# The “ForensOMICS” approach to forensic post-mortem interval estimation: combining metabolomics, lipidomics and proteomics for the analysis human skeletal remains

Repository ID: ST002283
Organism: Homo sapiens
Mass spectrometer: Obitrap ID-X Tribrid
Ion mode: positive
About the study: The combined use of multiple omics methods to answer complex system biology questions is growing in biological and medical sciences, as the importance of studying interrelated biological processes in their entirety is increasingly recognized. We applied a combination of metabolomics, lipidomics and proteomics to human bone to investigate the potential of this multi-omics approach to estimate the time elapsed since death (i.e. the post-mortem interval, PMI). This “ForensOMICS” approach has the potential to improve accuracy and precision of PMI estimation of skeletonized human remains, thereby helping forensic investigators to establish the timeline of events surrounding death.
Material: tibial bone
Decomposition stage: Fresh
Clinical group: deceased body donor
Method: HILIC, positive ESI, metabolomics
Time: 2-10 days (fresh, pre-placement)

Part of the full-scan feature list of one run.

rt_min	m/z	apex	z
1.68	775.4831	9.5e4	-
1.70	526.8951	2.8e5	-
1.70	270.2783	2.1e5	-
1.70	312.3253	1.5e5	-
1.70	406.3886	1.4e5	-
1.71	447.4037	3.6e5	1
1.71	693.4531	2.8e5	-
1.71	149.0228	2.7e5	-
1.71	369.1248	1.9e5	-
1.71	544.4208	1.7e5	-
1.71	163.0749	1.5e5	-
1.71	305.2467	1.3e5	-
1.71	449.3830	1.2e5	-
1.71	284.2938	1.2e5	-
1.71	563.7359	1.1e5	-
1.72	742.5652	3.7e5	-
1.72	858.6486	3.6e5	-
1.72	990.7265	3.4e5	1
1.72	830.6170	3.3e5	1
1.72	758.5966	3.2e5	1
1.72	822.7504	3.1e5	1
1.72	946.7011	2.8e5	1
1.72	786.5909	2.7e5	1
1.72	902.6743	2.6e5	1
1.72	463.3988	2.6e5	-
1.72	924.7965	2.5e5	-
1.72	209.1530	2.1e5	-
1.72	397.3286	2.1e5	-
1.72	244.1900	2.1e5	-
1.72	802.6223	2.1e5	-
1.72	714.5127	2.0e5	-
1.72	926.8120	1.9e5	-
1.72	584.4985	1.7e5	-
1.72	191.1424	1.5e5	-
1.72	173.1319	1.5e5	-
1.72	325.2245	1.4e5	-
1.72	455.3705	1.2e5	-
1.72	519.4043	1.2e5	-
1.72	675.6742	1.1e5	-
1.72	719.4691	1.1e5	-
1.72	289.2728	9.3e4	-
1.73	378.3575	3.7e5	-
1.73	441.3544	3.6e5	-
1.73	592.9341	3.4e5	-
1.73	354.3360	3.0e5	-
1.73	918.6690	2.9e5	1
1.73	598.4869	2.8e5	-
1.73	962.6954	2.6e5	1
1.73	727.5348	2.4e5	-
1.73	323.2110	2.4e5	-
1.73	327.0072	2.4e5	-
1.73	444.3789	2.3e5	-
1.73	688.4193	2.2e5	-
1.73	499.3961	2.2e5	-
1.73	507.2705	1.9e5	-
1.73	133.1008	1.8e5	-
1.73	427.3386	1.8e5	-
1.73	351.1795	1.7e5	-
1.73	665.4196	1.7e5	-
1.73	355.2817	1.6e5	-
1.73	189.1115	1.5e5	-
1.73	644.3934	1.5e5	-
1.73	354.2843	1.3e5	-
1.73	412.3893	1.2e5	-
1.73	466.3730	1.1e5	-
1.73	362.9729	1.1e5	-
1.73	273.2215	1.0e5	-
1.73	399.2501	9.1e4	-
1.74	563.0672	1.3e5	-
1.74	554.4251	8.9e4	-
1.75	408.3316	1.7e5	-
1.75	227.1270	1.0e5	-
1.76	496.3837	2.9e5	1
1.76	540.3306	2.9e5	-
1.76	356.2790	2.6e5	-
1.76	329.0042	2.4e5	-
1.76	633.4611	1.9e5	-
1.76	733.4495	1.9e5	-
1.76	510.3995	1.3e5	-
1.76	291.2311	1.3e5	-
1.76	599.4910	1.3e5	-
1.76	624.4546	1.2e5	-
1.76	277.1274	3.5e5	-
1.76	321.2415	2.3e5	-
1.76	414.3211	2.1e5	-
1.76	400.3052	1.5e5	-
1.77	203.0908	2.4e5	-
1.77	458.3472	2.3e5	-
1.77	366.3207	1.0e5	-
1.78	308.2786	3.7e5	-
1.78	157.0490	3.4e5	-
1.78	303.2309	3.4e5	-
1.78	421.3517	3.2e5	-
1.78	628.4616	3.2e5	-
1.78	502.3729	3.0e5	-
1.78	584.4354	2.9e5	-
1.78	452.3575	2.8e5	-
1.78	444.3323	2.2e5	-
1.78	407.3364	2.0e5	-
1.78	366.2846	1.9e5	-
1.78	352.3056	1.1e5	-
1.79	173.1531	2.3e5	-
1.79	928.8288	1.5e5	-
1.79	277.2365	1.1e5	-
1.80	688.4834	3.6e5	2
1.80	644.4568	3.5e5	2
1.80	546.3986	3.4e5	1
1.80	540.4093	3.4e5	-
1.80	319.2259	2.9e5	-
1.80	488.3578	2.9e5	-
1.80	710.9967	2.5e5	-
1.80	438.3420	2.5e5	-
1.80	433.2406	2.3e5	-
1.80	616.4876	2.2e5	-
1.80	716.5138	2.0e5	-
1.80	291.2157	1.7e5	-
1.80	158.1534	1.7e5	-
1.80	297.2415	1.6e5	-
1.80	698.3171	1.5e5	-
1.80	461.8649	1.4e5	-
1.80	368.2636	1.4e5	-
1.80	440.3576	1.4e5	-
1.80	604.4036	1.1e5	-
1.81	634.4510	3.5e5	-
1.81	746.5244	3.3e5	2
1.81	716.5504	3.3e5	-
1.81	551.8456	2.6e5	-
1.81	672.4885	2.6e5	-
1.81	629.4670	2.4e5	-
1.81	100.5227	1.7e5	-
1.81	359.2195	1.7e5	-
1.81	100.5207	1.6e5	-
1.81	289.2154	1.4e5	-
1.81	275.1996	1.3e5	-
1.81	100.6325	1.2e5	-
1.81	100.6341	1.0e5	-
1.81	592.7521	9.6e4	-
1.82	293.1949	3.6e5	-
1.82	645.4961	3.1e5	-
1.82	768.5363	3.0e5	-
1.83	710.4950	3.3e5	-
1.83	678.4768	3.2e5	-
1.83	576.4096	3.1e5	-
1.83	689.5203	2.7e5	-
1.83	480.2948	2.2e5	-
1.83	607.4559	1.8e5	-
1.83	732.5095	1.7e5	-
1.83	850.5200	1.7e5	-
1.83	606.9413	1.5e5	-
1.83	354.2630	1.2e5	-
1.83	358.2945	1.0e5	-
1.84	760.5415	1.1e5	-
1.85	358.2405	3.7e5	-
1.85	670.4151	1.9e5	-
1.85	892.6545	1.8e5	-
1.85	105.4146	1.5e5	-
1.85	791.0508	1.4e5	-
1.85	193.1581	1.3e5	-
1.86	568.3467	3.4e5	-
1.86	766.5282	2.7e5	-
1.86	660.5134	1.8e5	-
1.86	105.5261	1.1e5	-
1.87	661.4865	3.6e5	-
1.87	673.4930	1.8e5	-
1.87	416.2670	1.7e5	-
1.87	542.4244	1.6e5	-
1.88	760.5764	3.6e5	-
1.88	804.6026	3.0e5	-
1.88	722.5027	2.8e5	1
1.88	293.2102	2.5e5	-
1.88	625.4571	2.1e5	-
1.88	664.4604	1.9e5	-
1.88	110.3044	1.6e5	-
1.88	105.4127	1.5e5	-
1.88	565.9115	1.4e5	-
1.88	102.2999	1.1e5	-
1.89	460.2930	3.0e5	-
1.89	543.3961	1.8e5	-
1.89	325.2155	1.5e5	-
1.89	115.1962	1.4e5	-
1.89	337.2359	1.1e5	-
1.89	102.2981	1.0e5	-
1.89	131.8519	7.4e4	-
1.90	317.2101	3.3e5	-
1.90	631.4482	2.5e5	-
1.90	810.5529	1.9e5	-
1.90	107.1918	1.0e5	-
1.90	115.1985	1.0e5	-
1.91	461.3485	3.5e5	-
1.91	923.6948	3.5e5	-
1.91	316.1932	3.4e5	-
1.91	848.6275	3.3e5	-
1.91	776.5711	3.2e5	-
1.91	609.8794	2.3e5	-
1.91	820.5978	2.1e5	-
1.91	661.4097	2.0e5	-
1.91	311.2207	1.9e5	-
1.91	552.3488	1.9e5	-
1.91	854.5794	1.9e5	-
1.91	120.0880	1.6e5	-
1.91	120.0903	1.5e5	-
1.92	504.3194	1.7e5	-
1.92	617.8848	3.7e5	-
1.93	477.3573	3.6e5	-
1.93	148.3621	2.2e5	-
1.93	142.8588	1.4e5	-
1.94	509.6977	3.2e5	-
1.94	613.1384	3.1e5	-
1.94	779.0470	2.5e5	-
1.95	834.6123	2.8e5	-
1.95	661.9104	2.3e5	-
1.95	148.4864	1.2e5	-
1.96	548.8977	3.8e5	-
1.96	629.9699	3.0e5	-
1.97	159.3691	1.8e5	-
1.97	159.3655	1.5e5	-
1.98	597.7493	3.3e5	3
1.98	866.0957	3.2e5	-
1.98	309.2261	2.8e5	-
1.99	887.6063	3.3e5	2
1.99	164.8688	2.6e5	-
1.99	164.8723	2.4e5	-
2.00	543.8980	3.3e5	-
2.00	569.0678	2.9e5	-
2.00	651.1194	2.7e5	-
2.01	170.3720	2.4e5	-
2.01	170.3760	2.2e5	-
2.02	175.8791	2.5e5	-
2.02	175.8752	2.5e5	-
2.02	309.2053	2.4e5	-
2.02	176.0048	1.9e5	-
2.02	705.9821	1.8e5	-
2.02	227.1636	1.5e5	-
2.03	762.0490	3.6e5	-
2.04	673.4817	3.4e5	-
2.04	496.3839	2.5e5	-
2.04	181.5080	1.1e5	-
2.05	964.5818	2.7e5	-
2.05	181.5042	1.3e5	-
2.06	728.0266	3.7e5	-
2.06	653.4046	3.5e5	2
2.06	746.5264	2.3e5	-
2.06	598.0839	2.2e5	-
2.06	768.0461	1.9e5	-
2.06	718.5119	1.4e5	-
2.07	675.4177	3.2e5	-
2.07	725.0108	2.4e5	-
2.07	761.0307	2.1e5	-
2.07	540.4089	1.9e5	-
2.07	186.8862	1.7e5	-
2.07	192.3895	1.7e5	-
2.07	335.2208	1.2e5	-
2.07	327.0073	1.2e5	-
2.09	640.3888	3.4e5	-
2.09	146.9798	2.9e5	-
2.09	512.3781	2.5e5	-
2.09	528.4042	2.4e5	-
2.09	266.1724	2.4e5	-
2.09	134.0597	2.1e5	-
2.11	816.0796	3.3e5	-
2.12	805.5720	3.0e5	-
2.12	520.3772	3.0e5	-
2.12	237.1691	2.4e5	-
2.12	769.0304	2.4e5	-
2.12	556.4039	2.2e5	-
2.12	747.0211	2.1e5	-
2.13	849.5977	3.4e5	-
2.13	871.6127	3.2e5	-
2.13	728.4404	2.9e5	-
2.13	579.8614	2.5e5	-
2.13	684.4146	2.5e5	-
2.13	550.4183	2.0e5	-
2.13	277.2263	1.8e5	-
2.13	850.0992	1.7e5	-
2.13	313.2365	1.2e5	-
2.14	772.4668	2.3e5	-
2.14	333.2049	1.4e5	-
2.14	375.2141	1.2e5	-
2.15	111.0912	2.2e5	-
2.15	337.2364	1.9e5	-
2.15	230.1743	1.9e5	-
2.15	193.1429	1.6e5	-
2.15	367.2100	1.1e5	-
2.16	587.4142	3.6e5	-
2.16	301.2152	2.9e5	-
2.16	529.7043	2.4e5	-
2.16	645.3991	2.4e5	-
2.17	600.4304	2.8e5	-
2.17	562.7234	2.7e5	-
2.17	391.2089	2.6e5	-
2.17	277.2153	1.4e5	-
2.17	172.1327	1.4e5	-
2.18	644.4565	2.9e5	-
2.18	461.2904	2.5e5	-
2.18	439.2768	2.4e5	-
2.18	683.4686	2.3e5	-
2.18	378.2334	1.2e5	-
2.19	295.2259	3.4e5	-
2.19	274.1641	3.2e5	-
2.19	530.0393	2.5e5	-
2.19	807.5529	2.1e5	-
2.19	195.1374	2.0e5	-
2.19	198.1483	1.6e5	-
2.19	544.7141	1.6e5	3
2.19	268.1746	1.6e5	-
2.19	667.4128	1.4e5	2
2.19	272.1848	1.3e5	-
2.19	155.1061	1.3e5	-
2.19	215.1250	1.2e5	-
2.19	417.2245	1.2e5	-
2.19	173.1168	1.0e5	-
2.19	317.2104	8.8e4	-
2.19	100.1800	7.5e4	-
2.19	352.2178	6.8e4	-
2.19	100.1818	6.2e4	-
2.19	903.8187	6.2e4	-
2.19	235.1685	5.3e4	-
2.20	360.3619	8.6e4	-
2.20	109.1008	8.4e4	-
2.20	275.1997	8.3e4	-
2.20	365.1935	7.8e4	-
2.21	351.2143	3.1e5	-
2.21	601.7523	3.1e5	-
2.21	209.1377	2.6e5	-
2.21	483.3028	2.3e5	-
2.21	577.3994	2.0e5	-
2.21	666.9704	1.9e5	-
2.21	616.4294	1.5e5	3
2.21	197.0915	1.3e5	-
2.21	559.3897	1.3e5	-
2.21	638.9711	1.3e5	-
2.21	394.2281	1.2e5	-
2.21	346.2584	1.0e5	-
2.21	384.2225	9.3e4	-
2.22	340.3567	3.6e5	-
2.22	608.7649	2.5e5	-
2.22	592.0749	2.4e5	-
2.22	689.4258	2.1e5	-
2.22	229.1176	2.1e5	-
2.22	829.5663	2.0e5	2
2.22	329.0042	1.6e5	-
2.22	640.5345	1.6e5	-
2.22	808.0546	1.5e5	-
2.22	506.3912	1.4e5	-
2.22	908.6206	1.4e5	-
2.22	964.7113	1.3e5	-
2.22	253.1638	1.2e5	-
2.22	270.1441	1.1e5	-
2.22	102.6835	1.0e5	-
2.22	368.4250	1.0e5	-
2.22	270.3147	9.5e4	-
2.22	102.6260	8.7e4	-
2.22	102.6816	8.5e4	-
2.22	100.2375	7.1e4	-
2.22	102.6277	6.1e4	-
2.22	103.9552	6.1e4	-
2.24	284.3304	3.5e5	-
2.24	688.4825	2.8e5	2
2.24	505.3161	2.2e5	2
2.24	665.4181	2.1e5	-
2.24	559.0553	1.7e5	-
2.24	638.1162	1.7e5	-
2.24	630.4411	1.2e5	-
2.24	652.9555	9.8e4	-
2.24	645.7838	9.4e4	-
2.24	423.2745	6.0e4	-
2.24	267.1575	5.9e4	-
2.24	323.1617	5.8e4	-
2.24	348.2528	5.5e4	-
2.24	567.3608	5.1e4	-
2.24	105.0718	5.1e4	-
2.25	223.1534	3.0e5	-
2.25	616.0927	1.5e5	-
2.25	710.9975	1.5e5	-
2.25	186.1119	1.4e5	-
2.25	483.8774	1.1e5	-
2.25	114.0909	9.5e4	-
2.25	524.4508	7.8e4	-
2.25	688.4335	7.7e4	-
2.25	904.8280	5.1e4	-
2.25	660.7951	5.0e4	-
2.26	630.7680	1.6e5	3
2.26	257.0988	9.5e4	-
2.26	117.1018	9.5e4	-
2.26	217.1061	6.3e4	-
2.26	124.0865	6.0e4	-
2.27	494.8108	1.3e5	-
2.27	286.3096	1.3e5	-
2.27	674.4666	1.2e5	-
2.27	614.0968	1.1e5	-
2.27	358.2430	1.0e5	-
2.27	471.7950	8.3e4	-
2.27	966.1627	5.2e4	-
2.28	613.7621	3.2e5	-
2.28	134.0629	3.1e5	-
2.28	240.1587	1.4e5	-
2.28	573.7304	1.4e5	3
2.28	652.7916	1.4e5	-
2.28	711.9405	6.0e4	-
2.28	685.5637	5.7e4	-
